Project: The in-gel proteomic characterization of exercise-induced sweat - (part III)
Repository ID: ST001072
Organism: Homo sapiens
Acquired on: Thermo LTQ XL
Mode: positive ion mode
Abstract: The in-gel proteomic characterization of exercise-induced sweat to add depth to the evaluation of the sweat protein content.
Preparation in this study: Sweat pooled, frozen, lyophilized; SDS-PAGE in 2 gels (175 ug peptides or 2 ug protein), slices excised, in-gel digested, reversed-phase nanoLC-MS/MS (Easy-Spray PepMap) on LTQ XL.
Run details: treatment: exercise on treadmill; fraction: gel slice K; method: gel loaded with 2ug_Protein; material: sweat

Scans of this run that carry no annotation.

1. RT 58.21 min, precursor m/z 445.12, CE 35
206.19 (12), 240.28 (7), 258.38 (4), 297.22 (4), 307.36 (4), 317.30 (6), 325.11 (4), 341.13 (25), 343.18 (8), 358.19 (5), 381.27 (5), 385.20 (6), 398.19 (8), 399.27 (13), 401.26 (8), 407.34 (5), 416.25 (4), 425.18 (9), 426.39 (60), 427.38 (62), 428.49 (22), 429.20 (100)

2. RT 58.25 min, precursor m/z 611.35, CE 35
317.13 (21), 398.66 (8), 423.33 (9), 431.26 (6), 437.21 (6), 491.13 (7), 493.07 (15), 520.65 (5), 524.84 (6), 531.58 (23), 549.25 (100), 552.52 (10), 553.28 (6), 555.34 (7), 565.33 (7), 571.52 (6), 575.39 (7), 584.07 (5), 591.26 (14), 592.62 (52), 593.34 (87), 594.25 (12)

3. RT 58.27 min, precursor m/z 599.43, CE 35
174.55 (15), 175.19 (39), 232.28 (7), 233.07 (100), 290.45 (21), 291.12 (63), 309.29 (8), 348.52 (24), 349.19 (65), 367.22 (13), 407.00 (56), 425.10 (13), 465.01 (20), 483.26 (13), 539.31 (7), 540.81 (22), 541.44 (23), 543.45 (6), 571.33 (9), 580.81 (37), 581.58 (20), 582.47 (13)

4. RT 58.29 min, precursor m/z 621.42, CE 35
273.16 (18), 313.26 (10), 329.32 (18), 331.26 (51), 371.30 (29), 387.30 (23), 388.63 (8), 389.31 (45), 429.35 (59), 445.40 (36), 447.39 (33), 487.41 (98), 488.52 (13), 503.37 (21), 505.39 (48), 545.48 (95), 546.46 (14), 563.45 (100), 564.45 (17), 602.47 (8), 603.50 (34), 621.61 (8)

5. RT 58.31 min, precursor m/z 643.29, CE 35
349.26 (15), 411.39 (11), 465.34 (10), 502.40 (21), 513.27 (24), 525.28 (16), 533.36 (28), 542.28 (10), 561.65 (10), 570.69 (14), 580.27 (26), 584.57 (14), 597.34 (23), 598.32 (11), 599.26 (19), 601.11 (11), 602.20 (18), 607.40 (22), 615.41 (13), 623.24 (31), 624.28 (98), 625.36 (100)

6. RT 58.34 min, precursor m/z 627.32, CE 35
277.38 (10), 301.27 (8), 333.37 (73), 350.82 (8), 456.96 (8), 507.35 (7), 537.97 (8), 553.41 (12), 563.43 (8), 565.42 (77), 570.68 (14), 572.21 (7), 581.19 (12), 589.10 (8), 592.62 (10), 598.19 (8), 599.44 (13), 607.13 (10), 608.45 (55), 609.39 (100), 610.33 (8), 617.37 (12)

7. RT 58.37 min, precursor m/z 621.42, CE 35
273.08 (21), 313.29 (11), 329.29 (12), 331.25 (34), 371.31 (28), 387.35 (29), 389.29 (27), 429.42 (63), 430.50 (10), 445.49 (30), 447.46 (19), 487.47 (100), 488.56 (16), 503.47 (20), 505.39 (29), 545.57 (72), 546.59 (13), 563.49 (69), 564.53 (12), 602.88 (7), 603.60 (18), 621.76 (7)

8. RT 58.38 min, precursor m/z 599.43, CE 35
175.03 (54), 216.64 (4), 230.90 (10), 232.59 (42), 233.21 (100), 251.18 (5), 289.18 (4), 290.50 (29), 291.18 (89), 309.18 (17), 348.40 (24), 349.14 (68), 367.36 (10), 407.09 (52), 425.33 (8), 464.40 (5), 465.19 (17), 523.18 (8), 540.59 (3), 541.39 (14), 580.74 (9), 581.37 (11)

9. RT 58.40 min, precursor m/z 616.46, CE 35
232.97 (8), 290.94 (10), 348.38 (2), 349.06 (7), 406.58 (2), 407.21 (3), 465.11 (2), 599.21 (100)

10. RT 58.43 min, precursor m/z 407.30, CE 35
157.12 (5), 159.21 (3), 175.04 (8), 215.22 (3), 233.24 (7), 291.24 (3), 349.15 (2), 360.28 (3), 363.29 (2), 371.08 (3), 376.32 (100), 387.17 (3), 388.30 (8), 389.28 (14), 390.18 (3)

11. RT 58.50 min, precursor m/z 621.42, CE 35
273.23 (16), 313.30 (10), 329.24 (14), 331.24 (30), 371.28 (23), 387.33 (22), 389.32 (32), 429.39 (52), 430.45 (11), 445.42 (25), 447.49 (19), 487.48 (70), 488.55 (19), 503.67 (17), 505.55 (15), 545.45 (73), 546.57 (21), 563.44 (100), 564.44 (27), 602.15 (8), 603.48 (26), 621.75 (8)

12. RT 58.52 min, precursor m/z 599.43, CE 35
175.03 (34), 231.00 (5), 233.04 (100), 251.33 (10), 290.35 (12), 291.04 (64), 309.22 (9), 348.73 (42), 349.39 (17), 406.67 (21), 407.38 (16), 425.22 (12), 465.19 (8), 522.68 (9), 541.18 (23), 553.39 (5), 559.02 (4), 563.36 (5), 579.34 (10), 580.75 (53), 581.51 (33), 582.60 (7)

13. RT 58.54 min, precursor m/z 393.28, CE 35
375.66 (13), 376.40 (100)

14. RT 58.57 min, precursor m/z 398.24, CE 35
239.33 (9), 256.88 (9), 286.30 (11), 300.22 (10), 309.38 (8), 315.65 (8), 326.53 (10), 337.82 (10), 341.39 (8), 342.30 (12), 351.40 (15), 356.11 (8), 361.37 (13), 369.28 (14), 370.35 (12), 371.27 (11), 378.48 (35), 379.27 (100), 380.27 (61), 381.30 (19), 382.30 (12), 383.18 (35)

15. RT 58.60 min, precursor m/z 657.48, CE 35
230.83 (9), 232.88 (100), 271.12 (3), 288.90 (5), 290.33 (12), 291.03 (80), 309.35 (9), 348.40 (13), 349.12 (58), 367.15 (13), 406.32 (8), 407.12 (40), 425.20 (7), 464.62 (9), 465.24 (17), 483.18 (5), 522.69 (5), 523.34 (10), 581.03 (9), 599.20 (13), 638.58 (9), 639.37 (12)

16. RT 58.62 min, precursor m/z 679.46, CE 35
273.20 (20), 331.26 (43), 371.30 (18), 387.35 (19), 389.40 (35), 429.36 (45), 445.36 (26), 446.78 (14), 447.48 (31), 487.46 (74), 488.42 (14), 503.46 (38), 505.49 (24), 545.48 (96), 546.46 (21), 561.47 (20), 563.51 (18), 603.60 (100), 604.65 (22), 621.58 (58), 661.57 (25), 679.70 (13)

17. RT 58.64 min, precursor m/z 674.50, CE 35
232.54 (3), 233.24 (6), 290.36 (2), 291.14 (7), 348.82 (8), 406.87 (7), 465.05 (4), 657.17 (100)

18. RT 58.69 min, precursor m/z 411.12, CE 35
121.05 (21), 133.19 (8), 243.15 (6), 276.97 (7), 279.23 (5), 291.11 (4), 317.18 (85), 327.17 (6), 336.35 (8), 338.57 (4), 339.26 (4), 350.41 (3), 355.36 (5), 365.46 (4), 369.18 (6), 375.36 (3), 380.42 (17), 383.24 (8), 391.21 (8), 392.26 (21), 393.26 (100), 394.39 (5)

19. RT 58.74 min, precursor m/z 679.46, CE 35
329.38 (14), 331.22 (35), 371.37 (23), 387.24 (18), 389.29 (54), 429.44 (48), 445.32 (34), 447.44 (31), 487.38 (63), 488.48 (14), 503.34 (39), 505.45 (22), 545.41 (92), 546.45 (25), 561.58 (22), 563.61 (17), 603.53 (100), 604.65 (24), 621.58 (84), 622.59 (33), 660.68 (16), 661.50 (27)

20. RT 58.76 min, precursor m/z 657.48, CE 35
217.02 (13), 232.56 (65), 233.27 (100), 290.60 (89), 291.32 (44), 348.43 (36), 349.13 (67), 367.33 (27), 406.65 (40), 407.41 (54), 443.38 (13), 463.29 (11), 464.71 (19), 465.41 (12), 505.60 (18), 523.36 (11), 538.46 (16), 563.39 (13), 598.97 (26), 611.57 (13), 638.42 (20), 639.18 (48)

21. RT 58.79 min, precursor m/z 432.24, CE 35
413.29 (3), 415.13 (100)

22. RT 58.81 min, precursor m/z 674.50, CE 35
232.95 (10), 290.99 (7), 348.54 (4), 367.38 (2), 406.01 (2), 407.10 (9), 464.60 (4), 489.36 (3), 580.30 (3), 599.44 (2), 634.36 (4), 637.11 (2), 639.00 (5), 655.25 (2), 656.56 (17), 657.29 (100), 658.47 (6)

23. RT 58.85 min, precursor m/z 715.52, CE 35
231.14 (9), 232.38 (13), 233.15 (100), 288.96 (6), 290.43 (16), 291.06 (75), 348.85 (95), 367.22 (10), 407.05 (56), 425.36 (16), 464.48 (13), 465.26 (33), 483.24 (9), 522.56 (7), 523.29 (13), 543.67 (7), 544.40 (8), 581.31 (14), 639.30 (10), 657.44 (9), 696.60 (13), 697.39 (17)

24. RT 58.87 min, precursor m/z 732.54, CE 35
233.06 (9), 290.59 (7), 291.23 (8), 348.94 (12), 367.33 (2), 406.93 (10), 464.45 (3), 465.13 (7), 522.86 (3), 581.13 (2), 714.56 (16), 715.30 (100)

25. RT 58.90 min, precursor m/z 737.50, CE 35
273.16 (17), 331.29 (22), 389.30 (27), 429.46 (14), 445.34 (23), 447.53 (20), 487.48 (36), 503.47 (31), 505.48 (20), 545.46 (61), 561.61 (24), 563.53 (21), 603.62 (60), 604.62 (18), 619.45 (13), 621.55 (16), 661.63 (56), 662.62 (24), 679.56 (100), 680.60 (29), 719.58 (18), 737.70 (24)

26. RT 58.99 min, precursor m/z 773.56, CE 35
230.82 (9), 233.05 (85), 275.06 (7), 288.45 (8), 290.96 (100), 309.29 (6), 348.77 (78), 349.56 (7), 367.19 (11), 405.28 (6), 406.34 (10), 407.04 (59), 425.41 (11), 464.94 (62), 483.43 (6), 522.70 (10), 523.40 (5), 541.26 (12), 580.77 (17), 599.85 (5), 715.30 (23), 755.10 (27)

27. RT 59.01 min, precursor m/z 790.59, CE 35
233.09 (5), 290.69 (5), 291.33 (4), 349.00 (6), 407.10 (7), 465.05 (5), 522.96 (4), 581.17 (3), 773.25 (100)

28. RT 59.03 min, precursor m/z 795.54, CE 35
331.29 (31), 389.50 (21), 447.45 (26), 487.59 (31), 503.48 (22), 505.48 (19), 545.40 (55), 561.51 (22), 563.54 (32), 603.60 (56), 604.58 (21), 619.55 (24), 621.54 (20), 661.55 (67), 662.65 (31), 677.70 (18), 679.63 (21), 719.64 (100), 720.74 (28), 737.67 (90), 738.74 (31), 795.80 (53)

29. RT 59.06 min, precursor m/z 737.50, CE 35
271.32 (24), 331.37 (13), 387.27 (17), 389.33 (34), 445.27 (13), 447.07 (23), 447.76 (12), 487.64 (48), 503.35 (47), 504.82 (13), 545.46 (54), 546.52 (17), 561.49 (37), 603.58 (51), 620.55 (18), 622.67 (15), 659.09 (12), 661.75 (100), 679.12 (13), 679.76 (38), 680.88 (27), 737.84 (19)

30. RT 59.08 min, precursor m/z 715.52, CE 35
210.24 (14), 272.97 (13), 290.71 (55), 349.04 (15), 357.20 (16), 406.62 (42), 527.48 (23), 544.52 (39), 547.43 (100), 619.58 (26), 632.89 (40), 671.28 (14)

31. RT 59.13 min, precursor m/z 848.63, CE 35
291.10 (7), 348.54 (4), 349.17 (7), 406.46 (4), 407.15 (7), 465.00 (7), 523.11 (4), 580.89 (2), 830.71 (20), 831.44 (100)

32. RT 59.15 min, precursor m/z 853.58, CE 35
331.26 (21), 389.24 (30), 447.37 (39), 487.47 (38), 505.40 (30), 545.52 (35), 561.42 (41), 563.56 (24), 603.58 (70), 604.58 (20), 619.53 (36), 661.60 (87), 662.63 (28), 677.58 (30), 679.70 (25), 719.63 (95), 720.54 (35), 777.71 (100), 778.66 (20), 795.68 (49), 796.78 (26), 853.82 (98)

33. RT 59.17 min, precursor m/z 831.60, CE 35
290.96 (20), 309.48 (21), 407.38 (43), 425.46 (19), 434.56 (96), 447.04 (56), 467.33 (17), 487.23 (46), 518.18 (22), 523.38 (100), 541.16 (20), 562.81 (38), 563.51 (70), 632.58 (20), 639.39 (20), 646.43 (75), 661.44 (26), 662.74 (34), 685.48 (29), 752.14 (14), 773.03 (25), 813.70 (30)

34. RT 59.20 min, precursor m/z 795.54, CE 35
331.36 (28), 389.29 (35), 429.43 (15), 447.15 (26), 487.28 (15), 505.53 (16), 545.39 (36), 561.47 (21), 563.54 (25), 603.65 (57), 604.62 (17), 619.72 (29), 621.59 (42), 661.61 (100), 662.51 (32), 677.55 (23), 718.90 (11), 719.67 (54), 720.67 (45), 737.69 (80), 738.69 (26), 777.96 (10)

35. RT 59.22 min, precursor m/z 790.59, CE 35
230.05 (4), 238.96 (2), 288.72 (4), 290.26 (3), 291.03 (5), 348.57 (3), 367.50 (5), 390.30 (4), 406.60 (11), 407.32 (7), 464.66 (11), 500.36 (4), 523.09 (12), 581.16 (3), 590.44 (6), 772.48 (8), 773.46 (100)

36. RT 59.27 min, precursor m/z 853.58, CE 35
389.32 (53), 487.55 (33), 504.16 (26), 505.60 (22), 506.55 (23), 545.55 (23), 562.57 (34), 603.61 (52), 604.63 (30), 619.71 (26), 621.55 (25), 622.30 (22), 661.62 (39), 677.51 (27), 719.66 (74), 720.70 (26), 737.65 (32), 777.55 (50), 778.69 (39), 795.57 (100), 796.59 (23), 853.79 (69)

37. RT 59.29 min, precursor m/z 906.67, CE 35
291.02 (8), 348.87 (9), 407.17 (3), 464.92 (9), 522.83 (6), 580.98 (3), 639.09 (4), 755.15 (3), 888.76 (18), 889.40 (100)

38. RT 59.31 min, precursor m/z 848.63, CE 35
251.40 (3), 289.99 (2), 291.18 (3), 313.51 (11), 348.50 (5), 349.30 (3), 407.06 (7), 465.37 (4), 522.80 (3), 597.33 (3), 638.94 (11), 754.80 (5), 831.12 (100), 832.22 (6)

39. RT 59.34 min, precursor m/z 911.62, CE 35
331.23 (19), 389.26 (23), 447.37 (29), 487.49 (23), 505.48 (23), 545.43 (30), 603.60 (34), 619.53 (24), 621.55 (20), 661.59 (68), 677.57 (19), 719.75 (59), 720.72 (23), 735.59 (26), 737.73 (25), 777.61 (70), 778.67 (38), 835.80 (58), 836.84 (28), 853.70 (43), 854.81 (23), 911.76 (100)

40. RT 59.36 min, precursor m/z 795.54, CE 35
331.50 (22), 389.19 (13), 446.91 (7), 487.29 (15), 505.44 (8), 545.47 (16), 546.49 (9), 561.68 (12), 603.57 (34), 604.61 (8), 619.57 (8), 621.52 (12), 661.77 (32), 662.75 (13), 679.42 (16), 690.49 (11), 719.57 (29), 720.53 (11), 737.70 (22), 738.72 (10), 748.50 (100), 749.53 (13)

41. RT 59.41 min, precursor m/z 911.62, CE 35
389.45 (20), 503.50 (18), 505.36 (23), 545.25 (20), 561.61 (31), 603.61 (32), 619.55 (27), 661.60 (28), 662.76 (19), 677.49 (24), 719.67 (58), 720.69 (24), 735.84 (22), 736.71 (18), 737.74 (19), 777.72 (68), 778.69 (20), 795.69 (19), 835.68 (59), 853.85 (73), 854.81 (29), 911.87 (100)

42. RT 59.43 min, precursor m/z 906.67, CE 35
293.15 (4), 348.60 (5), 367.39 (5), 407.19 (8), 464.72 (7), 465.45 (4), 505.71 (4), 522.97 (11), 603.73 (2), 639.30 (12), 642.49 (6), 719.79 (6), 813.07 (6), 888.64 (18), 889.50 (100)

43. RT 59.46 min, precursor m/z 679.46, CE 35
329.34 (17), 331.44 (15), 371.15 (17), 387.28 (22), 389.45 (25), 429.29 (30), 447.00 (14), 447.72 (26), 487.57 (61), 488.41 (25), 503.28 (24), 505.63 (17), 545.48 (50), 546.47 (14), 561.31 (21), 563.05 (14), 573.36 (12), 603.60 (65), 621.63 (75), 661.35 (100), 662.45 (47), 679.56 (14)

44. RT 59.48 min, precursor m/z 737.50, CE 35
329.14 (16), 331.27 (28), 387.33 (24), 389.45 (52), 445.46 (17), 447.53 (33), 487.47 (26), 503.48 (30), 545.52 (85), 561.59 (48), 562.70 (20), 563.57 (27), 603.45 (100), 620.23 (15), 621.62 (31), 661.66 (73), 662.64 (25), 679.51 (38), 680.67 (33), 690.65 (27), 719.50 (40), 737.70 (28)

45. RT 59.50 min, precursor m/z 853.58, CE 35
331.03 (7), 389.47 (10), 447.50 (10), 503.41 (10), 506.12 (8), 545.42 (9), 546.59 (8), 563.67 (5), 603.54 (7), 619.50 (7), 661.69 (19), 677.52 (6), 719.65 (46), 720.57 (9), 735.49 (6), 736.82 (8), 764.92 (5), 777.66 (21), 795.90 (17), 806.66 (100), 807.77 (33), 853.92 (10)

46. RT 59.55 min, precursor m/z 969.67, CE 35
447.33 (12), 505.28 (17), 563.42 (17), 619.43 (9), 621.61 (27), 661.66 (29), 677.64 (11), 679.23 (17), 719.75 (51), 735.65 (12), 736.82 (13), 737.74 (21), 777.78 (41), 778.76 (31), 793.82 (26), 835.66 (38), 836.85 (31), 893.77 (36), 895.02 (21), 911.88 (53), 913.07 (15), 969.89 (100)

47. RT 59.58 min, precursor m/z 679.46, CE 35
313.33 (23), 331.27 (38), 371.34 (29), 387.34 (26), 389.35 (51), 429.51 (56), 447.46 (37), 487.60 (60), 488.38 (16), 503.46 (18), 504.42 (16), 505.51 (25), 545.59 (100), 546.64 (23), 563.75 (44), 603.66 (80), 604.56 (37), 621.67 (62), 622.60 (20), 661.54 (23), 662.53 (20), 679.65 (22)

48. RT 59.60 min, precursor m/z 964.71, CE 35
286.95 (7), 290.30 (8), 555.71 (10), 667.20 (6), 699.48 (9), 813.00 (5), 813.68 (7), 901.93 (7), 945.93 (10), 947.32 (100)

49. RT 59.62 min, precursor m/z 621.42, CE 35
213.22 (11), 273.21 (22), 313.39 (9), 329.32 (23), 331.18 (31), 369.47 (12), 371.34 (23), 389.52 (46), 429.47 (29), 430.58 (12), 445.53 (33), 447.39 (21), 448.60 (13), 487.51 (100), 488.47 (11), 503.74 (16), 505.47 (21), 545.49 (94), 546.49 (19), 563.64 (87), 603.31 (16), 621.59 (20)

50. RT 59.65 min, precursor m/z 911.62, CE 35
447.79 (9), 448.58 (13), 545.69 (16), 603.44 (23), 620.70 (18), 647.82 (9), 661.69 (31), 677.83 (9), 719.64 (16), 735.28 (16), 736.73 (32), 738.78 (10), 777.73 (13), 795.68 (11), 836.10 (40), 836.99 (16), 853.75 (30), 854.90 (9), 864.67 (100), 866.07 (19), 892.53 (10), 911.75 (35)

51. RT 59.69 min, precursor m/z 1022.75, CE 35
349.30 (8), 407.06 (12), 463.98 (3), 465.05 (12), 507.71 (10), 522.86 (3), 523.55 (6), 581.27 (14), 639.04 (5), 697.08 (4), 715.30 (2), 754.98 (3), 849.45 (8), 987.18 (12), 1005.29 (100)

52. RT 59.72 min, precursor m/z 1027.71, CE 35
389.41 (9), 429.34 (9), 447.23 (31), 603.66 (14), 619.50 (8), 661.78 (14), 677.71 (15), 719.56 (22), 737.64 (10), 777.69 (42), 778.91 (17), 795.92 (8), 835.76 (24), 836.79 (21), 851.76 (10), 893.82 (25), 894.84 (16), 910.10 (16), 951.66 (24), 952.91 (17), 969.86 (29), 1028.01 (100)

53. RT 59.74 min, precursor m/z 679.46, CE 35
273.33 (20), 329.35 (12), 331.31 (24), 389.20 (28), 429.51 (29), 445.35 (35), 447.54 (20), 448.49 (18), 486.25 (16), 487.42 (37), 503.37 (13), 505.39 (34), 544.91 (32), 545.55 (37), 546.67 (17), 561.53 (26), 564.53 (15), 603.64 (58), 604.63 (28), 621.60 (100), 661.21 (13), 679.41 (14)

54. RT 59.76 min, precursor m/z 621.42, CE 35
271.45 (13), 273.24 (21), 329.39 (15), 331.27 (42), 387.25 (15), 388.32 (18), 389.46 (33), 429.50 (77), 445.53 (34), 447.67 (12), 487.38 (50), 503.69 (17), 505.56 (13), 541.50 (11), 545.38 (100), 546.45 (30), 562.83 (11), 563.59 (65), 564.51 (29), 576.90 (10), 603.29 (32), 621.58 (11)

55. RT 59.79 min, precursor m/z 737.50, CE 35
273.48 (12), 331.28 (33), 387.47 (13), 389.33 (28), 390.47 (14), 429.35 (32), 447.47 (30), 448.48 (14), 487.34 (43), 503.65 (20), 545.52 (100), 561.34 (23), 562.58 (14), 563.56 (25), 603.64 (56), 619.57 (13), 621.51 (26), 661.77 (86), 678.53 (19), 679.57 (51), 680.55 (15), 719.46 (12)

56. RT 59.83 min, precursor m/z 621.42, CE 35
271.38 (21), 273.41 (13), 329.32 (15), 331.24 (61), 371.35 (21), 387.33 (19), 389.34 (40), 429.46 (30), 445.63 (21), 446.49 (15), 447.43 (24), 487.45 (66), 488.55 (12), 503.42 (13), 505.34 (12), 506.25 (17), 545.50 (100), 563.45 (81), 564.34 (24), 603.56 (49), 604.57 (13), 605.75 (16)

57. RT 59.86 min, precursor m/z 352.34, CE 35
127.11 (5), 311.25 (100), 327.99 (6), 329.00 (46)

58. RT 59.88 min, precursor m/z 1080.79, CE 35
349.13 (63), 521.21 (15), 523.34 (16), 599.60 (16), 613.76 (26), 638.71 (18), 697.31 (13), 778.35 (23), 870.71 (12), 928.35 (45), 1063.85 (100)

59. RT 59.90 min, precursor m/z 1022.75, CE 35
340.57 (21), 464.49 (47), 599.35 (24), 837.97 (41), 852.39 (36), 853.02 (100), 986.12 (29), 1005.02 (88), 1005.77 (39)

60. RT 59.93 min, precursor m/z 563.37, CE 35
178.64 (22), 221.34 (26), 235.34 (20), 269.40 (20), 271.47 (23), 305.25 (18), 371.68 (22), 381.29 (43), 385.62 (32), 386.52 (18), 389.50 (23), 430.75 (37), 445.10 (20), 447.71 (20), 475.28 (95), 486.78 (29), 488.32 (43), 505.47 (83), 506.42 (37), 509.70 (20), 517.71 (24), 544.99 (100)

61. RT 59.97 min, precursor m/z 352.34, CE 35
127.18 (6), 311.23 (100), 328.47 (16), 329.22 (50)

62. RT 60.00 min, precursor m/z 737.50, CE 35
329.23 (20), 331.20 (40), 332.32 (22), 389.45 (33), 429.51 (16), 445.50 (19), 447.42 (24), 487.39 (35), 503.40 (21), 505.65 (23), 545.47 (89), 546.50 (26), 561.52 (20), 563.61 (29), 603.54 (60), 621.56 (14), 661.61 (100), 662.81 (31), 678.51 (16), 679.55 (90), 680.74 (16), 719.88 (21)

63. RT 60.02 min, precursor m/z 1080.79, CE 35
638.82 (17), 828.59 (61), 944.69 (24), 951.52 (20), 1014.86 (38), 1022.51 (59), 1043.64 (36), 1044.70 (24), 1045.35 (93), 1049.35 (100), 1061.85 (74), 1063.41 (27)
